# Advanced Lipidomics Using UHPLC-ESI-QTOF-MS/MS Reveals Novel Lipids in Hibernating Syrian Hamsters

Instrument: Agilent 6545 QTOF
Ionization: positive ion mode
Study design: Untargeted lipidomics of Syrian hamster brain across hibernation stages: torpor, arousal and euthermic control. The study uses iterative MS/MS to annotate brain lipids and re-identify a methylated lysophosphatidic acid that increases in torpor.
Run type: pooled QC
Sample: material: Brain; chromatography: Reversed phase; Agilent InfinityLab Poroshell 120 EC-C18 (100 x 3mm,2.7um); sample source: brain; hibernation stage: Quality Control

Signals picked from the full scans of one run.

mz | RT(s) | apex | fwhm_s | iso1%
910.510 | 619 | 1.4e3 | 19 | -
182.165 | 619 | 1.2e3 | 115 | -
1016.605 | 619 | 1.0e3 | 13 | 54
884.685 | 619 | 9.2e2 | 10 | -
624.603 | 620 | 3.3e3 | 13 | 41
854.506 | 620 | 2.2e3 | 19 | 56
852.623 | 621 | 1.6e3 | 10 | 59
808.644 | 621 | 1.1e3 | 10 | -
228.178 | 621 | 9.6e2 | 55 | -
515.347 | 621 | 8.5e2 | 34 | -
471.323 | 621 | 8.0e2 | 25 | -
796.523 | 622 | 1.6e3 | 16 | 46
835.527 | 622 | 8.3e2 | 17 | -
777.627 | 623 | 2.7e3 | 11 | -
866.589 | 623 | 8.6e2 | 25 | -
341.263 | 624 | 1.8e3 | 109 | -
566.550 | 624 | 1.0e3 | 19 | 42
176.139 | 624 | 9.6e2 | 57 | -
728.561 | 624 | 9.1e2 | 17 | 67
254.138 | 625 | 1.0e3 | 52 | -
198.993 | 625 | 8.5e2 | 42 | -
740.556 | 627 | 1.7e3 | 20 | 61
268.998 | 627 | 7.8e2 | 40 | -
764.563 | 628 | 1.6e3 | 16 | 53
104.992 | 628 | 9.8e2 | 29 | -
165.055 | 629 | 1.0e3 | 86 | -
766.617 | 629 | 8.2e2 | 16 | -
860.538 | 629 | 7.9e2 | 31 | -
784.629 | 630 | 1.2e3 | 14 | 62
327.201 | 631 | 1.1e3 | 121 | -
371.163 | 631 | 7.9e2 | 43 | -
818.605 | 632 | 2.3e3 | 9 | 44
105.029 | 632 | 1.4e3 | 59 | -
824.616 | 632 | 1.2e3 | 16 | 63
814.685 | 632 | 8.9e2 | 13 | 40
131.162 | 632 | 8.4e2 | 53 | -
760.639 | 632 | 7.9e2 | 8 | -
226.134 | 632 | 7.5e2 | 60 | -
230.957 | 633 | 8.5e2 | 34 | -
241.003 | 634 | 1.4e3 | 34 | -
